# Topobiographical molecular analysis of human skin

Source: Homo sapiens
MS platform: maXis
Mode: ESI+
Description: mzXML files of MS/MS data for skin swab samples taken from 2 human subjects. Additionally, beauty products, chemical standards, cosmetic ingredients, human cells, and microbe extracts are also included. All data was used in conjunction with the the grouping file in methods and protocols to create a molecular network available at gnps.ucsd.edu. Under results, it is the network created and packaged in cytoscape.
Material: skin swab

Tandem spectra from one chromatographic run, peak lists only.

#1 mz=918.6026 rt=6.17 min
strong (>30%): 227.201 321.929 565.965 677.974 789.991 918.601
medium (5-30%): 175.986 227.930 230.211 236.962 246.925 247.933 248.922 248.999 250.912 256.967 259.936 299.926 319.932 341.933 431.947 432.947 433.938 453.949 454.932 543.964 545.958 563.965 566.956 635.959 655.980 657.973 675.988 791.000 901.568 902.558

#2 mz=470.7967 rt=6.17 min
strong (>30%): 227.201 468.817 470.791
medium (5-30%): 119.084 124.089 163.119 177.113 183.168 191.181 215.046 225.111 228.204 229.057 238.096 259.139 273.258 277.091 277.140 291.229 327.174 348.825 360.692 407.193 411.251 421.209 427.109 439.333 451.789 453.248 453.309 454.879 459.797 460.303 462.284 462.786 468.310

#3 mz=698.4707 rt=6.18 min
strong (>30%): 227.200 228.205 681.440 698.469
medium (5-30%): 105.035 163.079 399.179 400.180 401.181 682.446 683.443
weak (<5%): 95.087 151.072 155.070 161.119 169.089 227.243 231.063 255.239 287.156 291.196 343.189 359.294 363.169 363.207 379.257 383.193 393.166 405.194 405.254 415.260 423.317 481.265 538.210 599.451 641.845

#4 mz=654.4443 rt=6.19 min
strong (>30%): 227.200 654.440
medium (5-30%): 107.088 109.066 111.043 133.028 133.094 157.014 166.026 205.119 225.105 228.202 236.100 249.190 251.152 255.229 265.133 273.104 279.243 302.271 313.134 334.151 334.945 335.128 337.162 341.185 385.243 391.181 393.225 488.340 494.811 577.394 637.414 638.415 645.739 651.877

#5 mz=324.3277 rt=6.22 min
strong (>30%): 324.326
medium (5-30%): 285.279 303.288
weak (<5%): 110.071 121.099 139.047 207.137 215.016 217.162 239.131 257.143 277.160 277.190 286.179 287.152 291.197 304.187 322.170 322.206 322.246

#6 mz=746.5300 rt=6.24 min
strong (>30%): 227.201 746.527
medium (5-30%): 133.103 177.114 219.138 228.204 255.235 265.165 303.119 361.073 591.337 685.469 729.500 730.510 744.494 744.540
weak (<5%): 129.072 135.079 211.066 238.173 265.117 276.105 286.139 309.191 316.242 353.212 373.237 375.218 377.277 407.355 463.241 586.290 593.393 635.469 680.313 717.406

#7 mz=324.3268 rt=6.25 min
strong (>30%): 324.326
medium (5-30%): 97.099 123.121 139.150 149.136 189.043 192.978 239.132 240.200 258.148 261.221 267.264 272.092 275.154 285.277 286.284 299.066 303.178 322.248
weak (<5%): 302.195

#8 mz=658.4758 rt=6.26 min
strong (>30%): 227.201 658.475
medium (5-30%): 177.116 228.205 383.205 641.447 642.444 656.505
weak (<5%): 95.089 117.088 133.108 151.109 206.080 225.046 229.201 255.235 256.162 271.231 275.201 301.204 327.153 339.168 352.179 361.304 383.286 384.204 412.223 413.190 455.303 527.353 557.316 637.387 638.344 639.458 645.457 655.960

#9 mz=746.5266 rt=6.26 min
strong (>30%): 227.200 746.527
medium (5-30%): 101.060 105.010 117.090 177.113 199.093 219.129 226.190 228.204 233.086 255.238 256.238 291.121 301.134 305.209 317.172 374.082 381.126 401.166 534.260 559.068 571.785 574.393 574.484 579.436 587.337 614.894 687.712 729.505 730.523 733.805 743.424 744.420 744.491 744.545

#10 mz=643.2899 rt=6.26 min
strong (>30%): 227.200 365.137
medium (5-30%): 113.099 135.047 161.099 164.105 168.126 228.205 243.145 255.230 257.264 271.100 363.106 366.140 367.106 367.137 369.099 371.223 381.120 395.994 504.249 620.582 627.465 628.469 641.448
weak (<5%): 137.131 185.121 221.141 249.046 293.119 301.280 346.708 349.146 365.238 367.246 385.165

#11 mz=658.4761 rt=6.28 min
strong (>30%): 227.200 658.471
medium (5-30%): 97.102 109.066 111.081 136.044 138.088 150.026 157.126 175.069 215.168 228.203 229.211 255.235 266.154 309.189 331.220 333.237 343.274 381.110 383.131 383.205 384.215 405.289 419.212 419.289 435.163 439.208 538.256 574.831 639.483 641.444 642.448 653.065 655.431 656.491

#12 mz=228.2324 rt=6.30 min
strong (>30%): 228.233
medium (5-30%): 114.976 118.975 153.068 192.114
weak (<5%): 98.000 99.968 102.093 130.120 181.950 186.963 195.112 215.063 226.055

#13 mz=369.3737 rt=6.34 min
strong (>30%): 324.326
medium (5-30%): 325.332 326.331 351.143
weak (<5%): 106.091 135.118 186.007 189.155 259.213 306.715 345.213 364.368 365.891

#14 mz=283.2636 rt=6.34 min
strong (>30%): 97.063 119.085 122.106 139.112 143.106 150.026 153.130 167.140 178.174 182.158 219.209 237.225 247.243 253.230 263.236 265.143 265.251 266.167 266.210 266.245 283.267

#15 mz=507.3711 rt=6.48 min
strong (>30%): 498.859 507.369
medium (5-30%): 133.086 175.143 210.118 221.134 232.122 276.148 301.207 333.188 339.710 377.210 395.219 406.251 406.758 417.238 424.375 429.321 430.328 465.173 470.322 477.335 489.366 499.358 499.861 500.361 501.338 501.844 501.899 504.818 505.309 505.355 505.808

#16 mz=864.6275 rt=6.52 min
strong (>30%): 864.624
medium (5-30%): 177.114 215.801 221.135 265.168 847.592
weak (<5%): 125.003 133.084 194.114 197.123 225.085 251.203 255.224 256.089 271.152 293.195 299.044 301.269 422.295 425.303 427.208 441.274 443.803 451.383 481.292 495.421 499.367 526.289 584.443 603.278 623.314 632.965 810.507 826.462 861.620 862.540

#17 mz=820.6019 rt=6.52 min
strong (>30%): 820.598
medium (5-30%): 133.087 177.110 803.572 804.576
weak (<5%): 109.028 111.114 121.104 171.117 179.117 189.097 201.109 221.139 257.249 271.264 280.224 283.177 283.264 301.277 309.188 319.929 353.953 354.223 368.100 402.257 441.198 441.266 459.977 498.905 533.672 557.761 767.747 781.492 805.588 813.486 817.571

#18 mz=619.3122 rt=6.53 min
strong (>30%): 619.310
medium (5-30%): 499.361
weak (<5%): 127.076 133.085 142.938 144.074 145.102 177.113 193.066 195.055 215.086 221.143 239.094 274.173 275.194 276.145 283.114 295.702 306.848 319.235 320.232 331.170 422.246 450.269 455.282 455.340 495.328 500.363 501.361 515.358 539.356 599.463 600.464 615.474 616.490 617.426

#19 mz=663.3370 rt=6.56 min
strong (>30%): 663.336
medium (5-30%): 142.939 543.390 544.391 642.480 660.515
weak (<5%): 111.041 133.103 163.035 195.060 199.127 239.090 283.115 285.146 285.739 287.143 340.256 363.257 365.125 367.277 383.147 426.251 482.379 499.341 500.361 500.395 515.367 559.379 562.403 563.217 583.439 631.671 643.479 644.498 659.510 661.520

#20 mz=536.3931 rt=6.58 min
strong (>30%): 527.873 536.390
medium (5-30%): 107.084 133.086 177.110 226.219 227.219 326.291 339.721 354.283 384.221 417.236 439.244 475.183 505.849 518.017 521.348 528.378 528.886 530.359 530.855 531.204 533.477 534.394 534.470
weak (<5%): 419.224 439.759 511.535 533.055

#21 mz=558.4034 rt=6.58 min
strong (>30%): 556.441 558.405
medium (5-30%): 105.032 117.091 133.090 163.077 221.142 232.128 279.855 287.179 291.213 298.240 317.696 334.156 340.216 353.733 371.222 397.729 399.360 428.944 458.783 462.997 505.875 516.841 530.352 536.980 538.700 539.412 540.419 549.831 549.895 550.392 551.376 552.370 552.873

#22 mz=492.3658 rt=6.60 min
strong (>30%): 483.851 484.353 492.365
medium (5-30%): 102.066 133.087 177.113 183.212 203.176 221.139 254.110 263.243 301.278 333.185 342.762 384.240 386.796 392.748 393.254 395.226 455.352 484.431 484.854 485.360 486.327 486.387 486.426 486.829 487.327 489.320 489.369 490.351

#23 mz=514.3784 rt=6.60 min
strong (>30%): 495.390 505.864 512.415 514.375
medium (5-30%): 133.086 134.092 289.160 327.211 406.245 414.766 415.260 496.390 506.361 506.867 508.279 508.336 508.841 511.331
weak (<5%): 89.035 97.101 177.113 221.117 309.188 415.751 496.311 497.400 505.777

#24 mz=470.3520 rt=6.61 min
strong (>30%): 451.364 461.838 462.340 468.391 470.350
medium (5-30%): 133.087 177.113 257.245 274.186 283.177 296.189 301.219 306.165 351.190 362.223 362.721 370.732 371.232 373.219 373.713 415.289 417.303 452.367 453.371 462.842 463.343 464.315 464.420 464.812 465.323

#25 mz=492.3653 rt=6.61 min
strong (>30%): 483.848 484.351 492.364
medium (5-30%): 117.090 133.086 135.080 177.114 221.139 265.167 301.271 327.204 384.235 384.737 392.750 393.251 395.223 395.732 455.348 484.850 485.347 486.328 486.830 489.316 490.315
weak (<5%): 210.121 223.150 232.128 321.257 395.294 399.264 411.703 428.787 452.829 475.348 489.363 490.373

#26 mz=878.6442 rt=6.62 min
strong (>30%): 878.640
medium (5-30%): 781.528 861.614
weak (<5%): 117.094 133.086 153.132 163.114 177.108 221.136 246.074 265.172 269.149 269.270 283.257 298.165 309.188 315.296 333.291 375.164 399.303 419.232 441.252 459.317 500.394 533.373 534.683 592.357 679.401 689.643 763.513 782.525 783.527 798.474 862.609 863.639 875.591

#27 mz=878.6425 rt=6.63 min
strong (>30%): 878.641
medium (5-30%): 177.111 781.524 861.617
weak (<5%): 113.061 131.072 133.082 141.164 155.099 197.089 215.028 221.136 239.147 243.089 249.090 263.189 271.266 287.181 315.083 315.284 341.269 359.322 415.244 465.190 485.293 562.094 586.415 587.422 591.360 617.401 684.410 777.593 780.047 782.525 862.621 876.542

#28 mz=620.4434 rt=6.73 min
strong (>30%): 620.442
medium (5-30%): 159.079 283.278 322.273
weak (<5%): 113.975 131.072 154.096 171.140 175.137 175.156 186.105 201.160 214.146 253.100 262.108 292.180 293.173 309.196 321.178 321.236 322.242 323.177 349.215 373.187 392.236 475.252 485.273 504.284 583.290 588.318 599.484 616.492 617.494 617.673 618.441 618.572

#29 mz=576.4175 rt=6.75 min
strong (>30%): 576.415
medium (5-30%): 107.088 111.087 133.087 177.117 181.089 203.028 207.922 255.234 263.237 283.258 342.206 522.310 574.475
weak (<5%): 111.045 145.104 191.107 195.065 205.187 210.109 245.224 256.174 267.089 279.157 280.270 293.119 317.066 340.113 348.743 432.319 439.921 541.346 573.312 573.376 573.464 574.399

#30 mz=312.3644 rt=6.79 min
strong (>30%): 312.362
weak (<5%): 105.032 113.135 121.064 139.148 149.059 239.242 289.119 293.252 297.245

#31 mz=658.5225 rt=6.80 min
strong (>30%): 641.482
medium (5-30%): 133.087 177.113 183.211 221.136 227.203 227.231 265.165 271.261 315.290 316.285 331.196 372.231 372.377 398.243 459.282 460.281 465.388 642.485 643.499
weak (<5%): 131.072 136.093 205.147 228.137 320.206 353.215 406.335 415.252 417.102 556.316 641.553 641.613 644.519 656.507 656.718 656.958

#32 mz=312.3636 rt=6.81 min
strong (>30%): 312.362
weak (<5%): 95.079 125.094 149.061 175.148 218.191 219.217 230.824 247.248 251.241 291.131 310.345

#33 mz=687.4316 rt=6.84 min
strong (>30%): 283.261 687.427
medium (5-30%): 91.054 93.068 107.053 109.028 118.073 129.973 155.144 172.148 193.099 199.129 221.145 221.232 227.048 230.078 243.123 245.133 255.167 257.238 281.251 284.273 353.217 365.172 371.251 374.224 400.898 415.240 437.248 516.384 550.204 588.362 661.388 676.212 685.433 685.514

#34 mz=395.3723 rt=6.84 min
strong (>30%): 195.123 377.326
medium (5-30%): 111.120 133.086 177.111 196.127 255.211 377.162 378.331 379.325 395.372
weak (<5%): 105.032 109.106 117.070 119.084 130.075 133.106 134.091 141.168 149.017 151.097 173.135 175.095 178.110 183.213 197.130 213.169 214.028 252.174 265.249 271.257 279.236 299.283 354.192 354.245 377.234

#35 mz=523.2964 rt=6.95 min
strong (>30%): 327.200 443.333 509.406
medium (5-30%): 91.058 93.074 107.086 109.101 117.075 127.110 127.153 133.087 143.105 151.077 155.082 159.101 169.009 179.149 182.115 187.142 217.153 229.199 237.174 244.163 251.152 256.239 283.168 303.184 315.293 385.182 398.299 425.279 444.338 445.353 471.344 504.124 507.482

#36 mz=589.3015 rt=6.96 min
strong (>30%): 589.300
medium (5-30%): 142.940 159.982 282.124 303.184 371.295 469.350 485.342 546.360 547.350 551.355 569.374
weak (<5%): 103.055 127.991 141.114 148.998 181.022 191.076 193.061 195.061 195.096 201.135 233.183 245.136 267.159 282.187 299.123 301.144 362.793 380.308 470.340 524.571 529.362 545.360 550.470 570.375

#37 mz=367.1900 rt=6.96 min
strong (>30%): 365.136
medium (5-30%): 131.000 152.017 167.009 285.137 301.155 303.144 321.155 337.174 339.167 341.164 344.177 353.179 365.270 367.189
weak (<5%): 99.960 123.114 147.009 149.027 149.080 167.071 177.010 189.103 207.177 217.033 217.203 229.187 237.235 238.136 269.192 304.886 307.095 322.177 323.149 333.215 342.184

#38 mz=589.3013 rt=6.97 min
strong (>30%): 589.298
medium (5-30%): 142.938 469.351 485.346 546.356 551.362
weak (<5%): 127.995 141.111 185.999 193.093 195.060 200.149 243.151 275.198 276.043 280.127 282.125 284.215 289.261 291.121 301.035 309.134 311.290 344.232 362.681 380.304 381.203 381.300 398.208 470.360 509.341 528.345 569.372 581.385 586.531 587.347

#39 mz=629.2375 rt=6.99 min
strong (>30%): 629.235
medium (5-30%): 163.076 252.176 328.268 429.364 430.377 614.416
weak (<5%): 105.083 119.086 141.111 165.085 174.134 215.174 252.129 259.203 261.109 262.118 273.206 278.217 281.103 281.126 286.223 297.214 388.112 393.327 396.372 403.275 423.292 455.710 478.130 488.370 513.334 527.293 548.363 619.918 622.951

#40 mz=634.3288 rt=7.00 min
strong (>30%): 195.063 328.265 513.374 631.447 634.327
medium (5-30%): 124.075 134.096 142.940 146.095 175.098 177.116 199.100 232.130 239.086 265.106 275.224 276.158 283.265 297.153 305.741 320.181 329.311 338.421 372.296 413.277 432.757 462.291 463.784 469.352 514.381 527.300 623.426 625.412 631.246 631.950 632.461
